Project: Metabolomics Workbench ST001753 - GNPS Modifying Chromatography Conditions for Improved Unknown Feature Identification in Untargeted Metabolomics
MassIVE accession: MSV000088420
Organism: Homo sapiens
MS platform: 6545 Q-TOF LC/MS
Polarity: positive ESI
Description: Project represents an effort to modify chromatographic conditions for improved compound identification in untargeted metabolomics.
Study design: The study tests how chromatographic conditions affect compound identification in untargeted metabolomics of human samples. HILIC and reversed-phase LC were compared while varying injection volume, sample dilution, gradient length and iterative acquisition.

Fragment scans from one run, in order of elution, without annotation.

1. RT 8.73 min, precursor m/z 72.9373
55.9348, int 100
72.9369, int 94
56.9651, int 36
45.0343, int 6
53.0376, int 4
45.0529, int 3
40.0267, int 3
56.0492, int 2
54.9455, int 2
57.0560, int 1
44.9975, int 1

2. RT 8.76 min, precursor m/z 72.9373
72.9372, int 100
55.9346, int 73
55.9574, int 14
56.9650, int 13
45.0341, int 9
44.9929, int 8
43.0183, int 3
45.0517, int 3
43.9902, int 3
42.1933, int 1

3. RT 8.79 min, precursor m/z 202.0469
156.0786, int 100
156.0463, int 83
51.9395, int 70
58.9600, int 52
111.8641, int 49
84.9594, int 44
96.9225, int 32
99.0970, int 30
184.8512, int 20
139.8345, int 18
157.0823, int 15
160.9881, int 15
51.9643, int 3

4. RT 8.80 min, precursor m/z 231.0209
132.9728, int 100
105.0327, int 83
162.0006, int 77
189.9930, int 60
84.9590, int 57
182.9348, int 56
180.9189, int 30
184.9942, int 24
170.1553, int 24
156.8910, int 23
198.9282, int 23
159.9853, int 20
128.9771, int 18
120.0779, int 16
147.1052, int 14
183.0065, int 14
213.1018, int 12
102.0207, int 11

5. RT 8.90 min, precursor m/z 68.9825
65.9636, int 100
40.4950, int 79
41.0401, int 78
56.9635, int 16
68.9816, int 6

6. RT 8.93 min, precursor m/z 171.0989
97.9365, int 100
52.9483, int 69
112.9047, int 57
98.9362, int 56
98.9594, int 50
79.9496, int 43
92.9658, int 41
68.9426, int 39
78.9510, int 38
120.9533, int 33
129.0701, int 30
123.9662, int 28
94.9751, int 25
143.8561, int 23
104.9594, int 16
83.9653, int 16
110.9824, int 16
122.9700, int 13

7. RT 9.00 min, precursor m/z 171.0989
97.9363, int 100
59.0735, int 96
96.9385, int 83
110.9671, int 81
93.9729, int 74
124.9380, int 73
153.0455, int 50
70.9443, int 42
152.9776, int 41
52.9401, int 41
138.9639, int 40
72.9363, int 37
122.9685, int 36
94.9742, int 27
98.9635, int 24
120.9517, int 22
125.0698, int 21
95.0843, int 17

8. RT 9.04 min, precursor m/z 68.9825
65.9652, int 100
42.0350, int 50
52.9393, int 33
41.0400, int 20
65.9937, int 4

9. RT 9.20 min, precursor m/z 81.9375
55.0432, int 100
42.0426, int 67

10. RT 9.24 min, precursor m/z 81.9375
67.0422, int 100
40.9864, int 47
79.0556, int 44
55.0405, int 21
67.0730, int 6

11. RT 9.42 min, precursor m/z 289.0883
289.0878, int 100
243.1478, int 43
230.8433, int 37
84.9599, int 34
257.8347, int 33
260.7803, int 29
102.0550, int 18
231.0760, int 15
216.8343, int 12
181.8684, int 12
244.8499, int 11
270.9730, int 7
232.0808, int 7
252.8922, int 3

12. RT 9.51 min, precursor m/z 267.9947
163.0060, int 100
147.0104, int 33
147.9831, int 17
226.9665, int 8
159.9943, int 3
148.0107, int 3
57.0692, int 2
71.0845, int 2
167.8600, int 1
81.0692, int 1
183.8533, int 1
207.9006, int 1
235.8201, int 1
86.1028, int 1
164.0085, int 1
240.0847, int 1

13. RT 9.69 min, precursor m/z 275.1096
275.1082, int 100
211.0021, int 19
83.0081, int 19
163.0038, int 15
52.9459, int 14
200.9664, int 12
166.8690, int 12
156.8896, int 11
168.8664, int 9
64.9779, int 9
178.9765, int 9
158.0601, int 9
157.9974, int 5
136.0605, int 5
140.9097, int 5
233.8112, int 4
218.9379, int 3
267.0546, int 3

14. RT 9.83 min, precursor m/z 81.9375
42.0424, int 100
68.3284, int 6
42.0645, int 5

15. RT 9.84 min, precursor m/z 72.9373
72.9372, int 100
55.9347, int 91
41.0388, int 11
44.9919, int 7
44.0500, int 6
70.0649, int 5
45.0342, int 4
56.9641, int 3
55.0535, int 2
57.0569, int 2
42.0338, int 1
71.0722, int 1
58.0613, int 1

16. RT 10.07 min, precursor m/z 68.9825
41.0388, int 100
56.9655, int 58
42.0338, int 57
40.4948, int 41
65.9631, int 15
68.9818, int 5
41.0630, int 3

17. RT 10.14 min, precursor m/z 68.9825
41.0384, int 100
42.0333, int 28
41.0631, int 3

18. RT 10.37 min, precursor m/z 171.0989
96.9352, int 100
53.9480, int 96
97.9392, int 84
93.9741, int 78
154.0861, int 62
99.9829, int 56
84.9576, int 51
73.0379, int 51
94.9760, int 43
137.9589, int 38
122.9577, int 35
94.9471, int 30
120.9524, int 24
56.9414, int 8
70.9443, int 8
154.1178, int 7
99.9539, int 6
72.9421, int 6

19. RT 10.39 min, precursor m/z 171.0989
97.9393, int 100
94.9739, int 85
96.9377, int 67
104.9571, int 39
138.9646, int 34
122.9658, int 25
69.0354, int 24
124.9512, int 24
42.0332, int 23
140.8941, int 20
78.9507, int 17
151.0004, int 15
111.9100, int 7
104.9774, int 4
93.9723, int 3
96.9729, int 3
95.0135, int 2
73.0370, int 2

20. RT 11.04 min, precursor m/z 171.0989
97.9371, int 100
94.9723, int 69
49.9450, int 67
84.9308, int 60
111.9532, int 52
79.9494, int 48
134.9682, int 43
139.8844, int 41
96.9372, int 40
104.9566, int 31
152.9813, int 30
93.9663, int 28
138.8992, int 24
52.9410, int 23
49.9694, int 3
95.0007, int 2
96.9830, int 2

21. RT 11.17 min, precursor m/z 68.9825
49.9871, int 100
66.0410, int 24
41.2162, int 10
68.9845, int 3

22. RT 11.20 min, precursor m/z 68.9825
42.0340, int 100
40.4952, int 27
41.0378, int 12

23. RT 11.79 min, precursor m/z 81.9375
67.0414, int 100
51.9403, int 82
67.9487, int 29
79.0545, int 7
67.0715, int 7

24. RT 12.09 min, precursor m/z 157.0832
52.9474, int 100
83.9287, int 95
96.9379, int 78
113.0156, int 41
97.9416, int 41
73.0406, int 38
111.9820, int 38
51.9394, int 36
84.9369, int 31
100.9684, int 30
112.9639, int 28
94.9446, int 25
85.0646, int 24
52.9380, int 22
138.9596, int 22
108.9475, int 19
74.0968, int 18
67.0033, int 18

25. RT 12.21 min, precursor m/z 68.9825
42.0339, int 100
65.9656, int 91
42.0667, int 3

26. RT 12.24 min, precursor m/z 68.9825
41.0383, int 100
41.0233, int 92

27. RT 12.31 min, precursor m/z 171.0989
97.9375, int 100
79.9513, int 63
56.9429, int 58
171.0990, int 48
96.9370, int 46
138.9616, int 45
94.9781, int 42
114.9671, int 37
52.9482, int 36
85.0632, int 31
93.9718, int 30
73.0413, int 27
69.0713, int 26
140.9783, int 21
120.9488, int 17
98.9345, int 17
70.9587, int 16
53.9467, int 14

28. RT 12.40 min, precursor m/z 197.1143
139.0720, int 100
151.0363, int 100
148.9666, int 77
197.1152, int 64
81.0328, int 54
151.1328, int 48
55.0179, int 46
112.9546, int 37
164.9557, int 35
134.8996, int 24
107.0825, int 22
130.9503, int 21
84.0261, int 19
104.9557, int 18
166.9364, int 6
151.0843, int 4
149.0139, int 3

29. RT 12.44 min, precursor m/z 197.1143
72.9358, int 100
139.0713, int 91
151.0049, int 85
164.9626, int 77
110.9602, int 75
80.9412, int 69
134.9118, int 67
148.9644, int 48
95.0583, int 38
120.9642, int 35
164.9010, int 28
67.0572, int 20
178.9724, int 19
57.0314, int 19
79.0524, int 18
71.0469, int 17
141.0667, int 15
138.9789, int 9

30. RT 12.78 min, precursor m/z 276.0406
158.9201, int 100
98.9631, int 85
216.8329, int 81
257.9497, int 62
157.9837, int 60
217.9052, int 46
165.8686, int 43
145.8990, int 40
99.0210, int 24
158.9491, int 9
158.0148, int 9
65.0383, int 8
216.8845, int 3

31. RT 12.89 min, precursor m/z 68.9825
41.0387, int 100
65.9627, int 22
42.0334, int 19
52.9402, int 19
54.0313, int 9

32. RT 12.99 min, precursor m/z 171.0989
122.9683, int 100
53.9390, int 64
93.9712, int 55
68.9349, int 45
94.9747, int 45
139.0110, int 45
92.0088, int 43
84.9606, int 41
112.9740, int 39
96.9337, int 32
70.9569, int 30
75.0260, int 29
97.9363, int 27
144.0805, int 22
56.9427, int 18
120.9488, int 18
93.0686, int 17
40.9885, int 6

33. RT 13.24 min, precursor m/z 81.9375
54.0338, int 100
81.9367, int 95
55.9345, int 88
67.0433, int 34
55.0376, int 22
54.0595, int 3
55.9594, int 3

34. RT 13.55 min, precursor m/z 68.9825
41.0392, int 100
52.9403, int 92
40.9889, int 11

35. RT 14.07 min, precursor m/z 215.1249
215.1234, int 100
84.9596, int 37
140.9148, int 24
84.9372, int 15
96.9232, int 14
169.8607, int 10
95.0485, int 9
57.0713, int 8
183.8542, int 6
109.0994, int 4
182.9336, int 4
169.9202, int 3
78.9842, int 2
125.0925, int 2
172.9751, int 1
140.9552, int 1
84.9945, int 1
130.9774, int 1

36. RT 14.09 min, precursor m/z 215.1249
215.1248, int 100
84.9596, int 33
140.9123, int 20
98.0587, int 17
125.0945, int 15
67.9353, int 14
112.9846, int 12
142.9390, int 8
153.9675, int 6
182.9166, int 5
68.9790, int 2
98.0864, int 1
140.9441, int 1

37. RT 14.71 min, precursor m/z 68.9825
42.0343, int 100
40.4943, int 67

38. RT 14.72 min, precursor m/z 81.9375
66.0484, int 100
67.0406, int 56
55.9355, int 33
66.0656, int 13

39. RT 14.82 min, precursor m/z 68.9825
41.0386, int 100
66.9840, int 62
42.0353, int 59
67.0124, int 4
41.0623, int 4

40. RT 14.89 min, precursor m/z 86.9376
69.9342, int 100
70.9419, int 78
42.9671, int 41
44.0499, int 19
53.9402, int 16
70.0638, int 15
43.0194, int 14
56.9424, int 5
59.0238, int 5

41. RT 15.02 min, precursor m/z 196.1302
133.9091, int 100
94.9569, int 29
123.0684, int 27
94.0753, int 26
132.8999, int 26
98.0698, int 22
126.0514, int 12
55.9339, int 10
178.0594, int 10
133.9507, int 6
196.1268, int 5
94.1164, int 2
94.9959, int 1

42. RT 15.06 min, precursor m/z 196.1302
140.1073, int 100
147.9666, int 85
87.0442, int 64
140.0690, int 61
55.9345, int 58
136.0768, int 31
124.9638, int 27

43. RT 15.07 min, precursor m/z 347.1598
315.1315, int 100
347.1636, int 78
273.1199, int 57
288.1186, int 53
274.1248, int 40
274.1058, int 34
229.9164, int 31
329.1476, int 28
316.1352, int 24
255.1131, int 24
136.0616, int 19
287.8550, int 14
287.1335, int 10
305.1481, int 10
286.8040, int 10
153.0106, int 9
297.1238, int 8
314.8049, int 7

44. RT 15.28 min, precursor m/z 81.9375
41.0393, int 100
67.0408, int 36
40.9897, int 32
55.9354, int 21

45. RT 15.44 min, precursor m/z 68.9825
42.0343, int 100

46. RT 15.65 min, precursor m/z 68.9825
65.9652, int 100
41.0380, int 72
42.0330, int 44
40.4947, int 42

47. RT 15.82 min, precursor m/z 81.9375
41.0401, int 100
40.0184, int 63
53.9389, int 34
55.0181, int 10

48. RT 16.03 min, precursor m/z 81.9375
41.0397, int 100

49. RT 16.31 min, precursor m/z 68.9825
52.9378, int 100
41.0402, int 60

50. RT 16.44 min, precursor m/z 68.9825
42.0344, int 100
41.0387, int 51
65.9634, int 23
41.5449, int 5
40.4939, int 4
41.1190, int 4

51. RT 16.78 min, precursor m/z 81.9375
40.9873, int 100
53.0392, int 54
41.0387, int 45
65.9378, int 12
81.9352, int 9

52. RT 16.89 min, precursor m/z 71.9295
44.0497, int 100
71.9289, int 69
57.0565, int 20
55.9556, int 11
42.0332, int 11
43.9514, int 9
55.9345, int 9
70.0639, int 5
55.0557, int 3

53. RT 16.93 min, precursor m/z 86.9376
69.9339, int 100
70.9420, int 58
42.9658, int 26
42.0417, int 20
56.9414, int 15
43.0193, int 14
57.9318, int 12
43.0540, int 9
55.9351, int 8
58.9308, int 7
44.0496, int 3
58.9401, int 2
69.9652, int 2
58.0663, int 1
42.0638, int 1

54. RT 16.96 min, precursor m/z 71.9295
44.0498, int 100
71.9283, int 44
55.0541, int 32
57.0566, int 28
55.9572, int 26
55.9347, int 18
56.0498, int 9
42.0346, int 6
40.2950, int 4
53.9422, int 2

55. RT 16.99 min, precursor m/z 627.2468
627.2443, int 100
451.2135, int 87
597.7889, int 21
213.1444, int 21
251.1417, int 18
619.3552, int 15
591.8223, int 10
465.2475, int 6
445.7965, int 5
543.7686, int 3
288.1824, int 2
464.3007, int 2
623.8481, int 1
597.8594, int 1
213.1873, int 1

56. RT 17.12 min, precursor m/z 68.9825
51.9413, int 100
41.0391, int 90
52.9917, int 15
41.5422, int 9
42.0401, int 8
68.9848, int 5

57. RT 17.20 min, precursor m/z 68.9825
42.0335, int 100
41.0387, int 87
40.4941, int 33

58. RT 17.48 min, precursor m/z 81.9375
54.0423, int 100
55.0546, int 69
62.9629, int 67
67.0413, int 61
55.0785, int 4

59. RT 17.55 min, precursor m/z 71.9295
71.9295, int 100
44.0508, int 98
57.0573, int 87
55.9342, int 50
42.0343, int 48
56.0495, int 41
55.0539, int 11
53.9374, int 8
53.0370, int 7
57.0121, int 3

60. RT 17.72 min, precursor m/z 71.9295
44.0499, int 100
71.9293, int 62
42.0348, int 27
55.9344, int 26
55.9574, int 20
55.0548, int 18
56.0501, int 17
57.0575, int 5
42.0569, int 2

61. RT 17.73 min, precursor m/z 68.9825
42.0339, int 100
43.4976, int 19

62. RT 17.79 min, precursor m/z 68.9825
42.0431, int 100
41.0025, int 32
53.0388, int 18
51.9403, int 10
68.9817, int 7

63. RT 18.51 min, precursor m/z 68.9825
42.0340, int 100
40.4948, int 36
41.0394, int 26
42.0555, int 2

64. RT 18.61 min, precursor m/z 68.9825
42.0348, int 100
40.4952, int 81
52.9396, int 16
40.5174, int 6
40.5253, int 4

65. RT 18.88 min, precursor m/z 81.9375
40.9878, int 100
42.0411, int 46
81.9355, int 37
41.0380, int 15
41.0090, int 6
41.0206, int 3

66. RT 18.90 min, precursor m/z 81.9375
53.0390, int 100
67.0409, int 99
62.9807, int 41
54.9472, int 36

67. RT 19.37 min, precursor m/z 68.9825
65.9641, int 100
41.0027, int 49
40.9872, int 45
49.0810, int 32
41.2811, int 10

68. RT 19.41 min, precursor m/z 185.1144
81.0697, int 100
139.9579, int 97
122.9665, int 90
120.9530, int 85
69.0658, int 79
130.1601, int 58
84.9375, int 21
40.9709, int 17
56.9635, int 12
69.1031, int 4

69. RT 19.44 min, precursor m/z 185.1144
106.9725, int 100
79.0558, int 99
108.9528, int 75
84.9585, int 63
69.0688, int 47
107.9903, int 43
136.9829, int 36
97.9352, int 27
67.9456, int 25
123.9542, int 16
98.9587, int 14
100.9474, int 11
84.9368, int 7
107.0098, int 5
108.9837, int 4
108.0179, int 2

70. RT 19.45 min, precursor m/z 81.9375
55.0164, int 100
51.9407, int 83
41.0386, int 36
51.9703, int 4

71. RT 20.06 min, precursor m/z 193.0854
55.0184, int 100
165.0533, int 99
193.0835, int 67
91.0537, int 50
43.0180, int 45
93.0695, int 44
119.0844, int 42
69.0328, int 36
84.9596, int 29
178.0619, int 28
147.0802, int 22
147.0431, int 22
129.0696, int 20
133.0631, int 17
177.0533, int 13
137.0213, int 12
77.0384, int 11
151.0374, int 11

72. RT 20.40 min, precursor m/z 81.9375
41.0394, int 100
68.0500, int 26
54.0414, int 26

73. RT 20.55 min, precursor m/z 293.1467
151.0464, int 100
169.0559, int 67
249.0161, int 58
141.0308, int 40
199.8725, int 40
58.9605, int 39
168.1395, int 37
132.0679, int 36
187.0749, int 35
70.9660, int 30
187.9935, int 28
43.0537, int 24
208.9074, int 24
160.0589, int 24
256.9107, int 19
237.7411, int 19
51.9389, int 18
276.1600, int 18

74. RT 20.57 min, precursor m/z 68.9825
42.0340, int 100
41.0389, int 56
